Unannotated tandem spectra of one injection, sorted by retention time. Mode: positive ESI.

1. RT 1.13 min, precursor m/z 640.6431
196.049: 100; 197.012: 15; 214.085: 63; 314.022: 15; 414.148: 6; 416.084: 7; 427.153: 33; 428.192: 11; 445.031: 6; 527.216: 53; 528.165: 18; 543.429: 7; 612.215: 28; 612.868: 7

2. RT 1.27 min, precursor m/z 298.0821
136.035: 100; 163.052: 8; 164.066: 27; 179.955: 19; 235.230: 4; 238.024: 4; 259.886: 4; 265.048: 7; 276.991: 4; 277.944: 17; 279.032: 17; 279.715: 16; 279.964: 22; 281.022: 7

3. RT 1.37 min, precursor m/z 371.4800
345.180: 17; 347.896: 95; 348.312: 18; 348.832: 100; 349.332: 80; 349.697: 61; 350.056: 66; 350.890: 42; 352.013: 37; 352.693: 18; 353.164: 22; 354.137: 17; 360.843: 20; 369.259: 17

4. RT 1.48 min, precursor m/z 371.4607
268.026: 32; 324.144: 20; 345.199: 19; 347.830: 100; 348.401: 20; 349.025: 68; 349.361: 34; 349.827: 37; 350.349: 49; 350.799: 19; 351.190: 19; 352.077: 45; 353.054: 44; 353.848: 23

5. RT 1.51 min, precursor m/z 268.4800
135.985: 75; 189.010: 18; 208.015: 14; 211.882: 26; 219.004: 19; 220.943: 16; 237.081: 17; 239.764: 22; 249.019: 100; 250.041: 72; 250.999: 48; 251.994: 14; 257.866: 16; 259.933: 15

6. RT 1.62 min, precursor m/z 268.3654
136.042: 86; 188.970: 32; 204.944: 23; 211.914: 29; 221.982: 20; 222.953: 16; 231.059: 53; 235.985: 21; 237.906: 15; 248.018: 23; 248.975: 100; 250.014: 69; 250.841: 28; 251.122: 27

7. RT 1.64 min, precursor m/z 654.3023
196.062: 77; 210.050: 100; 214.096: 47; 227.995: 34; 427.142: 16; 441.240: 18; 527.198: 21; 541.222: 45; 542.214: 14; 606.260: 14; 618.832: 13; 626.409: 12; 636.119: 10; 640.199: 13

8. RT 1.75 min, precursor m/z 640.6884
186.062: 8; 196.056: 100; 197.129: 10; 210.118: 5; 214.072: 47; 215.122: 7; 427.201: 27; 428.258: 6; 527.187: 42; 527.929: 5; 528.213: 9; 612.165: 13; 613.193: 5; 623.610: 5

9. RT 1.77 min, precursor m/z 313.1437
109.103: 37; 111.035: 33; 137.021: 34; 151.008: 36; 219.137: 75; 237.079: 72; 257.094: 52; 269.046: 34; 276.018: 74; 286.000: 37; 293.020: 77; 294.023: 100; 294.948: 53; 297.010: 42

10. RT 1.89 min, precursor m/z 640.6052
196.066: 100; 197.063: 9; 214.057: 46; 427.251: 22; 445.138: 6; 488.962: 5; 489.918: 4; 527.222: 21; 528.158: 9; 563.246: 5; 594.747: 6; 602.962: 5; 612.260: 10; 613.216: 4

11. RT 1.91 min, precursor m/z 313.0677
109.129: 14; 123.087: 11; 137.091: 8; 237.029: 9; 237.239: 10; 267.997: 21; 269.009: 12; 269.942: 100; 276.028: 20; 279.041: 12; 283.971: 21; 292.957: 11; 293.995: 21; 295.019: 11

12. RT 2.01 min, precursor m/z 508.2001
311.964: 98; 312.932: 17; 314.023: 5; 333.935: 4; 356.964: 43; 357.925: 95; 358.899: 100; 359.880: 17; 360.261: 5; 360.982: 4; 377.149: 4; 378.293: 4; 411.744: 7; 412.137: 13

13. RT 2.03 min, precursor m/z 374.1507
222.897: 36; 223.916: 7; 309.975: 3; 311.929: 100; 312.925: 23; 332.037: 3; 333.746: 3; 355.087: 9; 356.100: 9; 356.950: 7; 358.949: 6; 359.385: 5; 359.904: 18; 360.140: 3

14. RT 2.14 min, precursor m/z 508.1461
311.958: 100; 312.922: 21; 356.921: 39; 357.935: 61; 358.921: 46; 359.805: 12; 360.199: 6; 360.860: 4; 361.268: 5; 410.060: 4; 411.654: 7; 412.073: 8; 465.786: 4; 488.928: 4

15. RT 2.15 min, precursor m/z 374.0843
222.894: 27; 311.926: 100; 312.956: 23; 336.972: 11; 340.053: 10; 343.007: 8; 354.109: 7; 355.069: 13; 356.137: 21; 356.885: 34; 359.372: 6; 359.687: 6; 360.095: 18; 361.092: 7

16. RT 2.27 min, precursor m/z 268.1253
114.097: 33; 131.078: 45; 135.991: 37; 167.017: 56; 207.011: 32; 211.887: 36; 219.960: 72; 224.957: 34; 234.962: 50; 239.854: 70; 247.991: 100; 249.099: 64; 249.961: 53; 265.835: 64

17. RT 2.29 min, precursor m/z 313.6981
111.026: 30; 123.066: 36; 139.119: 32; 221.978: 31; 257.215: 57; 266.925: 34; 269.923: 98; 293.963: 100; 294.175: 66; 294.967: 74; 296.013: 27; 297.032: 34; 297.250: 27; 304.209: 35

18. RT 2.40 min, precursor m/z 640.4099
196.085: 100; 197.097: 10; 214.086: 53; 215.032: 8; 314.119: 8; 427.230: 39; 428.179: 8; 445.118: 7; 500.915: 7; 527.206: 37; 528.289: 11; 612.233: 19; 613.120: 7; 621.057: 8

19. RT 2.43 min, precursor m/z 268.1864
135.992: 59; 177.057: 22; 206.057: 23; 207.024: 40; 218.074: 25; 222.944: 23; 223.916: 25; 231.935: 26; 247.944: 100; 248.083: 38; 249.044: 84; 249.890: 52; 250.114: 32; 250.917: 85

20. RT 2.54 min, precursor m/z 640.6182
186.096: 9; 196.031: 100; 197.095: 11; 214.065: 62; 314.134: 5; 427.129: 22; 527.238: 34; 528.253: 13; 568.689: 5; 602.968: 7; 612.254: 22; 620.606: 6; 621.582: 7; 622.693: 5

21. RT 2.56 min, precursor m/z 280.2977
123.150: 15; 136.997: 27; 179.950: 100; 219.130: 15; 233.024: 32; 243.026: 19; 246.993: 30; 248.010: 17; 249.006: 16; 255.851: 28; 260.009: 17; 261.018: 29; 261.966: 24; 263.147: 24

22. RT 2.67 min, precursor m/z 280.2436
120.080: 14; 137.056: 39; 166.939: 9; 179.999: 100; 218.997: 10; 233.087: 20; 238.965: 13; 246.922: 14; 247.892: 19; 248.884: 11; 255.835: 13; 260.039: 24; 260.960: 38; 262.066: 29

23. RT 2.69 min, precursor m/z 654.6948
196.058: 81; 210.099: 100; 211.010: 10; 214.018: 40; 228.071: 28; 427.235: 17; 441.195: 24; 527.292: 34; 528.121: 14; 541.171: 46; 616.807: 9; 619.991: 16; 626.215: 44; 635.737: 10

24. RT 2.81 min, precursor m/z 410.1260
162.040: 29; 189.990: 81; 191.122: 18; 217.161: 21; 240.962: 23; 276.093: 73; 283.081: 100; 284.078: 20; 288.997: 18; 350.906: 19; 373.943: 19; 376.964: 17; 391.038: 26; 391.949: 20

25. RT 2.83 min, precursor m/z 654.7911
196.055: 100; 210.093: 88; 214.064: 51; 228.093: 28; 427.171: 16; 441.146: 19; 442.258: 16; 527.268: 30; 541.251: 25; 542.362: 15; 626.219: 21; 634.641: 10; 635.919: 13; 644.109: 10

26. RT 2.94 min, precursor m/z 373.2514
207.087: 13; 218.088: 12; 225.123: 100; 226.125: 14; 228.005: 19; 246.064: 10; 253.088: 83; 254.072: 10; 265.082: 45; 327.099: 58; 345.112: 80; 346.158: 16; 355.113: 49; 356.101: 15

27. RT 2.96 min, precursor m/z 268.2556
178.052: 18; 182.843: 17; 189.028: 25; 206.981: 23; 220.065: 100; 231.012: 19; 237.869: 15; 238.047: 16; 238.973: 18; 247.981: 39; 248.269: 16; 249.001: 88; 249.955: 53; 251.042: 19

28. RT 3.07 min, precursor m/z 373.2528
210.055: 5; 225.092: 17; 228.084: 12; 246.077: 25; 253.079: 11; 265.117: 34; 266.082: 8; 309.144: 6; 327.110: 100; 328.131: 19; 345.123: 94; 346.120: 15; 355.093: 90; 356.085: 20

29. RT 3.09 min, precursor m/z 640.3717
186.024: 6; 196.033: 100; 197.045: 9; 214.062: 43; 314.126: 11; 427.227: 26; 428.080: 5; 527.228: 38; 528.212: 13; 603.925: 12; 604.708: 5; 612.194: 7; 620.703: 6; 622.165: 5

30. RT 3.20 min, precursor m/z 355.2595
249.109: 5; 253.053: 4; 265.070: 100; 266.054: 10; 267.143: 4; 295.066: 18; 295.945: 4; 309.009: 5; 326.088: 6; 327.123: 42; 328.161: 5; 336.033: 9; 337.022: 12; 337.933: 6

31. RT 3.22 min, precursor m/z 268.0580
162.932: 14; 181.025: 14; 220.056: 70; 220.977: 35; 223.047: 16; 233.978: 45; 234.984: 18; 238.011: 17; 239.095: 19; 247.980: 64; 249.039: 100; 250.022: 55; 251.013: 21; 251.865: 14

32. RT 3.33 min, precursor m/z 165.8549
116.984: 45; 118.053: 84; 121.097: 65; 121.866: 100; 134.990: 69; 140.020: 24; 145.830: 13; 148.166: 5

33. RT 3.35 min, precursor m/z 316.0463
102.070: 100; 103.038: 4; 123.080: 23; 134.022: 4; 184.156: 8; 255.117: 4; 258.045: 4; 270.938: 4; 271.944: 5; 286.045: 4; 295.965: 7; 297.011: 15; 298.005: 4; 298.994: 11

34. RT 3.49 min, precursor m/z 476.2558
341.925: 29; 342.979: 22; 414.863: 22; 419.250: 31; 431.075: 30; 431.982: 27; 439.048: 31; 439.997: 23; 441.015: 25; 443.064: 29; 457.097: 57; 457.976: 100; 459.029: 69; 459.981: 35

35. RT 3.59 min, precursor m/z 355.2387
210.010: 4; 249.113: 4; 253.067: 5; 254.058: 4; 265.073: 8; 267.113: 12; 281.115: 4; 295.082: 37; 296.070: 7; 309.129: 7; 327.109: 100; 328.091: 19; 336.057: 4; 337.043: 7

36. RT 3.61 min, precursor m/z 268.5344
110.035: 18; 136.022: 40; 179.008: 33; 205.023: 15; 209.052: 16; 221.025: 36; 222.926: 18; 225.149: 16; 227.000: 34; 231.116: 18; 234.991: 22; 249.025: 100; 249.941: 69; 250.991: 39

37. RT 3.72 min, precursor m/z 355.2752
194.011: 8; 265.090: 8; 267.104: 15; 295.071: 35; 309.078: 9; 310.076: 8; 322.059: 13; 325.991: 9; 327.134: 100; 328.083: 10; 335.965: 24; 336.135: 13; 337.045: 39; 338.014: 20

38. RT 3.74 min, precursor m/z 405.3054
243.066: 5; 344.009: 2; 369.122: 100; 370.149: 25; 376.905: 2; 386.053: 5; 387.122: 72; 388.100: 16; 389.025: 3

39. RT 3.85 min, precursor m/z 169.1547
109.146: 69; 125.052: 100; 131.886: 8; 133.927: 60; 137.986: 27; 139.146: 31; 150.147: 88; 150.999: 98; 166.834: 62

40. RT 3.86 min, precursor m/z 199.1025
107.052: 3; 134.959: 3; 136.960: 3; 141.044: 6; 149.022: 3; 150.990: 9; 161.053: 16; 162.868: 4; 168.934: 3; 171.178: 6; 179.021: 31; 179.929: 4; 180.122: 5; 180.988: 100

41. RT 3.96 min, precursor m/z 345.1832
169.021: 16; 313.034: 100; 314.047: 16; 327.095: 7; 328.081: 2

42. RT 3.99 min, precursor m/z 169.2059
107.019: 16; 108.022: 40; 109.040: 42; 123.053: 22; 125.116: 39; 126.053: 24; 127.053: 28; 134.959: 50; 138.991: 39; 140.104: 63; 149.063: 100; 150.081: 44; 151.037: 57

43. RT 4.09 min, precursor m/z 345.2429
168.951: 11; 174.986: 3; 244.096: 5; 285.022: 6; 299.985: 4; 309.066: 3; 312.008: 4; 313.025: 100; 314.010: 25; 325.075: 8; 326.058: 14; 326.988: 27; 327.179: 8; 328.001: 13

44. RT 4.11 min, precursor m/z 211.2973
120.990: 7; 131.018: 10; 138.069: 9; 144.978: 4; 149.066: 6; 155.097: 7; 167.029: 4; 173.027: 9; 181.114: 6; 183.137: 18; 191.014: 57; 191.996: 7; 192.973: 100; 193.971: 7

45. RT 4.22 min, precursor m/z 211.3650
134.984: 17; 137.077: 15; 149.072: 39; 163.038: 34; 165.012: 14; 166.109: 16; 167.007: 13; 172.994: 13; 178.992: 14; 181.117: 46; 191.049: 100; 191.924: 21; 192.954: 33; 194.053: 17

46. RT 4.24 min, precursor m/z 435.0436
272.013: 21; 300.013: 37; 301.010: 6; 310.049: 13; 312.050: 100; 313.072: 25; 392.061: 5; 406.045: 66; 407.049: 12; 415.175: 5; 416.162: 47; 417.036: 21; 418.041: 63; 419.035: 15

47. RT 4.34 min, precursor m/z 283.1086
137.000: 17; 147.001: 23; 160.988: 32; 180.041: 9; 210.963: 27; 223.037: 14; 235.017: 13; 238.988: 100; 239.989: 10; 247.017: 43; 255.010: 15; 263.063: 24; 264.023: 23; 265.021: 64

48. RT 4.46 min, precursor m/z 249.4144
113.069: 18; 114.054: 63; 115.093: 7; 131.078: 36; 189.091: 43; 190.046: 100; 191.069: 9; 207.085: 53; 208.101: 4; 217.044: 2; 230.018: 4; 231.010: 24; 232.073: 8

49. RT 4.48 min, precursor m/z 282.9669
121.046: 23; 123.028: 18; 234.933: 100; 235.936: 30; 236.937: 18; 238.994: 76; 246.934: 21; 247.180: 26; 249.069: 22; 262.982: 100; 264.014: 65; 264.991: 75; 265.173: 18; 266.050: 20

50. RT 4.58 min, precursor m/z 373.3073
181.113: 5; 207.139: 5; 218.065: 9; 225.105: 53; 226.097: 14; 228.022: 14; 253.072: 100; 254.042: 13; 307.121: 7; 327.099: 10; 345.080: 77; 346.090: 13; 355.123: 65; 356.148: 11

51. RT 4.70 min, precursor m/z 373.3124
218.080: 9; 225.110: 54; 228.071: 14; 246.044: 7; 253.068: 100; 254.100: 17; 327.119: 27; 328.077: 11; 340.048: 10; 345.134: 68; 346.103: 7; 354.058: 17; 355.089: 85; 356.104: 34

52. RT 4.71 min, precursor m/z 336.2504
136.020: 9; 147.965: 25; 204.068: 100; 205.061: 11; 317.015: 3

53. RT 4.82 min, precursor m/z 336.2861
136.057: 9; 140.956: 9; 147.994: 19; 168.952: 38; 200.944: 80; 201.988: 9; 204.055: 100; 302.976: 25; 303.999: 7; 316.018: 9; 316.991: 22; 317.120: 7; 317.988: 18; 319.028: 10

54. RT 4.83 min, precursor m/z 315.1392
120.069: 12; 139.015: 7; 180.944: 7; 195.031: 8; 214.204: 6; 268.993: 6; 269.948: 8; 282.081: 7; 283.028: 80; 295.034: 16; 295.995: 12; 297.076: 100; 298.084: 21; 298.947: 5

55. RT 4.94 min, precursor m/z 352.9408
239.023: 13; 261.997: 15; 279.959: 14; 293.033: 31; 307.128: 18; 319.018: 24; 321.064: 23; 322.988: 13; 324.003: 28; 324.948: 16; 333.083: 100; 334.018: 84; 335.012: 71; 336.056: 19

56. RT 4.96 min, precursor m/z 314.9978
180.939: 27; 198.002: 24; 215.969: 34; 267.979: 16; 269.122: 23; 270.111: 22; 281.016: 49; 281.982: 17; 283.000: 73; 285.037: 21; 295.074: 100; 296.016: 92; 296.968: 77; 297.955: 28

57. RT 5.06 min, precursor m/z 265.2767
180.967: 12; 192.954: 13; 206.024: 20; 206.977: 35; 217.075: 15; 218.068: 12; 218.958: 20; 219.849: 10; 234.951: 18; 236.135: 12; 245.012: 46; 245.991: 27; 246.983: 100; 248.033: 18

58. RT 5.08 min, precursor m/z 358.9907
131.992: 4; 191.970: 16; 237.007: 4; 313.026: 6; 320.952: 4; 323.040: 6; 324.943: 6; 327.019: 100; 328.054: 6; 330.002: 4; 339.035: 17; 340.037: 24; 341.028: 23; 342.034: 7

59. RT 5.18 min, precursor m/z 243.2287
168.085: 20; 171.992: 58; 172.217: 22; 178.991: 22; 189.901: 20; 198.057: 21; 199.937: 26; 205.084: 27; 213.959: 34; 214.803: 18; 215.883: 49; 223.003: 100; 225.043: 41; 225.933: 21

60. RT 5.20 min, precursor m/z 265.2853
123.047: 12; 139.150: 13; 148.942: 19; 159.023: 17; 178.015: 32; 199.932: 19; 207.017: 14; 217.012: 17; 227.071: 15; 233.010: 17; 245.065: 38; 245.966: 33; 247.031: 100; 247.982: 36

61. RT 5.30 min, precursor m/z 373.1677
225.121: 22; 235.975: 31; 236.968: 100; 237.975: 48; 238.971: 11; 253.085: 15; 281.968: 14; 326.038: 6; 341.027: 14; 345.127: 18; 353.142: 12; 354.021: 34; 355.034: 30; 356.075: 16

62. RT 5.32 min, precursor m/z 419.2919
215.102: 3; 257.104: 2; 273.090: 2; 319.124: 5; 347.225: 3; 355.179: 4; 365.200: 16; 366.204: 5; 383.190: 50; 384.180: 12; 399.144: 3; 400.110: 3; 401.170: 100; 402.194: 23

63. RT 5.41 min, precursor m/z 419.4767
131.971: 10; 295.989: 12; 297.100: 8; 338.015: 6; 358.001: 7; 365.199: 15; 372.978: 6; 383.202: 39; 384.148: 10; 387.157: 6; 400.162: 26; 401.138: 100; 402.122: 39; 403.061: 11

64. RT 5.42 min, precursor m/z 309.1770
117.009: 6; 175.085: 9; 231.100: 9; 253.009: 6; 261.027: 6; 263.137: 11; 271.025: 6; 272.103: 5; 273.118: 6; 289.026: 36; 289.219: 10; 290.056: 39; 291.059: 100; 292.000: 8

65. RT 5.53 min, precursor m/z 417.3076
131.954: 89; 163.971: 33; 191.940: 15; 236.038: 41; 266.952: 21; 282.974: 51; 294.983: 100; 381.172: 26; 383.113: 11; 386.030: 11; 398.082: 32; 399.101: 50; 400.080: 35; 401.076: 18

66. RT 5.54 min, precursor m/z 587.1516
263.146: 14; 264.089: 10; 281.069: 10; 400.235: 17; 410.174: 37; 411.176: 11; 428.202: 72; 429.147: 21; 446.189: 100; 447.210: 33; 464.188: 21; 567.166: 20; 568.147: 15; 570.025: 12

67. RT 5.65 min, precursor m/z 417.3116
131.989: 10; 249.950: 12; 261.092: 10; 267.054: 21; 283.013: 100; 284.020: 14; 294.979: 11; 357.041: 10; 357.911: 64; 381.144: 41; 398.098: 45; 399.131: 66; 400.021: 29; 401.079: 14

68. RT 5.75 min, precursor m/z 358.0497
248.115: 13; 268.097: 16; 279.988: 15; 295.066: 11; 296.021: 12; 309.990: 15; 310.885: 14; 324.000: 12; 325.046: 22; 338.063: 74; 339.015: 100; 339.947: 100; 340.248: 14; 341.075: 56

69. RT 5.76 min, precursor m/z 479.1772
333.107: 5; 380.184: 5; 398.116: 5; 426.148: 35; 427.179: 15; 442.153: 7; 444.192: 100; 445.219: 28; 446.135: 5; 459.152: 5; 460.164: 17; 461.124: 13; 462.160: 75; 463.200: 26

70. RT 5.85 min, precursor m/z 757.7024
579.174: 100; 580.184: 45; 581.194: 8; 607.187: 43; 608.151: 12; 609.084: 3; 693.256: 83; 694.215: 35; 695.285: 9

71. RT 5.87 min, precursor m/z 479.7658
410.206: 2; 426.200: 6; 427.198: 2; 428.210: 25; 443.159: 2; 444.164: 15; 445.216: 7; 446.200: 100; 460.148: 5; 461.210: 9; 462.165: 11; 463.160: 21

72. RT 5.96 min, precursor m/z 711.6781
579.208: 100; 580.150: 41; 581.194: 11

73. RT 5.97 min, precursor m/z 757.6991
284.147: 5; 578.212: 8; 579.163: 100; 580.177: 54; 581.181: 10; 607.180: 33; 608.137: 13; 625.208: 4; 691.178: 4; 692.197: 4; 693.243: 76; 694.234: 61; 695.180: 8; 739.375: 5

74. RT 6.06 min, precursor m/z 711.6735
579.237: 100; 580.158: 52; 581.176: 10

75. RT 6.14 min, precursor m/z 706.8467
366.285: 3; 380.288: 5; 382.289: 2; 398.281: 30; 399.305: 10; 560.286: 100; 561.288: 40; 562.410: 6

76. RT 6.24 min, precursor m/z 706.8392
380.154: 5; 398.276: 44; 399.275: 10; 400.255: 3; 560.306: 100; 561.314: 47; 562.299: 8; 687.111: 4; 688.060: 2

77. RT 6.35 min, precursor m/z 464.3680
263.122: 5; 281.099: 5; 361.150: 5; 400.285: 8; 410.205: 17; 411.157: 7; 427.077: 7; 428.179: 42; 429.208: 18; 430.147: 6; 445.151: 29; 446.216: 100; 447.170: 28; 448.170: 30

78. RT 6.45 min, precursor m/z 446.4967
254.096: 3; 263.093: 8; 264.146: 3; 265.999: 3; 281.129: 11; 282.105: 4; 345.246: 3; 400.207: 8; 410.205: 21; 411.209: 8; 412.099: 3; 428.202: 100; 429.198: 32; 430.185: 3

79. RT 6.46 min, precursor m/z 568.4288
400.187: 5; 410.219: 6; 428.181: 20; 429.153: 4; 446.190: 100; 447.178: 35; 550.161: 9; 551.154: 3

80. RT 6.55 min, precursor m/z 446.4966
254.107: 3; 263.107: 5; 281.200: 9; 282.169: 5; 345.167: 4; 400.180: 7; 401.140: 4; 402.192: 4; 410.173: 22; 411.198: 13; 427.259: 5; 428.172: 100; 429.177: 30; 430.146: 7

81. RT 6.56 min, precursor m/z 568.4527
410.150: 3; 411.178: 3; 428.212: 18; 429.153: 4; 446.198: 100; 447.225: 23; 532.011: 2; 549.243: 6; 550.153: 9; 551.189: 6; 552.167: 4

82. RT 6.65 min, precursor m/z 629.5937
398.217: 31; 426.205: 64; 427.259: 24; 444.202: 98; 445.221: 34; 462.194: 23; 575.188: 28; 576.143: 15; 581.199: 18; 593.192: 46; 594.231: 24; 611.185: 100; 612.164: 45; 613.225: 13

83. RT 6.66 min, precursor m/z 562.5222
343.135: 7; 369.133: 13; 450.076: 10; 476.046: 14; 488.090: 11; 498.136: 13; 499.083: 11; 500.038: 13; 516.101: 15; 517.119: 9; 543.190: 21; 544.103: 100; 545.139: 44; 546.147: 30

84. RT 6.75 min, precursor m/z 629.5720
279.075: 12; 280.168: 13; 398.176: 30; 426.199: 49; 427.203: 24; 444.186: 100; 445.182: 30; 462.287: 26; 478.246: 16; 575.128: 18; 593.140: 35; 610.086: 14; 611.183: 92; 612.157: 51

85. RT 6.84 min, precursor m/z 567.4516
263.176: 29; 281.138: 22; 318.136: 14; 400.269: 17; 410.165: 46; 428.202: 100; 429.212: 29; 446.197: 72; 447.198: 20; 503.160: 15; 521.119: 17; 522.261: 13; 549.140: 16; 550.195: 15

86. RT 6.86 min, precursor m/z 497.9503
311.125: 20; 358.141: 18; 361.103: 12; 432.207: 15; 442.184: 14; 443.145: 12; 450.162: 22; 460.197: 72; 461.154: 22; 462.212: 23; 478.168: 100; 479.153: 32; 480.222: 67; 481.196: 13

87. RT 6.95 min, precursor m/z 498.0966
189.007: 11; 311.090: 19; 327.091: 15; 329.059: 34; 343.118: 12; 345.062: 14; 361.101: 11; 377.112: 13; 460.142: 13; 462.182: 18; 478.136: 17; 479.159: 10; 480.174: 100; 481.146: 27

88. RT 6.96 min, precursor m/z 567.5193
410.176: 9; 426.162: 15; 428.246: 35; 444.176: 17; 445.149: 9; 446.208: 100; 447.227: 9; 460.207: 14; 478.194: 43; 479.173: 14; 532.105: 9; 548.130: 45; 549.115: 36; 550.162: 39

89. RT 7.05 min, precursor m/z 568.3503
428.225: 13; 429.234: 4; 446.215: 100; 447.156: 30; 550.149: 7; 551.165: 2

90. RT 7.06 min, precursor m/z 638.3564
426.104: 3; 442.161: 7; 444.220: 6; 446.175: 3; 520.116: 2; 556.081: 3; 577.199: 4; 578.083: 8; 602.174: 4; 603.121: 4; 619.176: 11; 620.149: 100; 621.168: 40; 622.073: 11

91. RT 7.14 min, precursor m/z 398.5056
126.068: 29; 141.984: 51; 151.960: 38; 157.048: 100; 171.149: 32; 175.115: 30; 182.991: 36; 196.982: 56; 211.015: 31; 253.169: 65; 327.213: 42; 328.328: 26; 380.324: 94; 383.317: 78

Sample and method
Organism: Fungi
Acquired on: amaZon X
Preparation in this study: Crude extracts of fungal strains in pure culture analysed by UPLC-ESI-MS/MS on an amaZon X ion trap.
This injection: material: crude extract of pure fungal culture; method: UPLC-ESI-MS/MS, amaZon X; setting: root endosphere isolate
Data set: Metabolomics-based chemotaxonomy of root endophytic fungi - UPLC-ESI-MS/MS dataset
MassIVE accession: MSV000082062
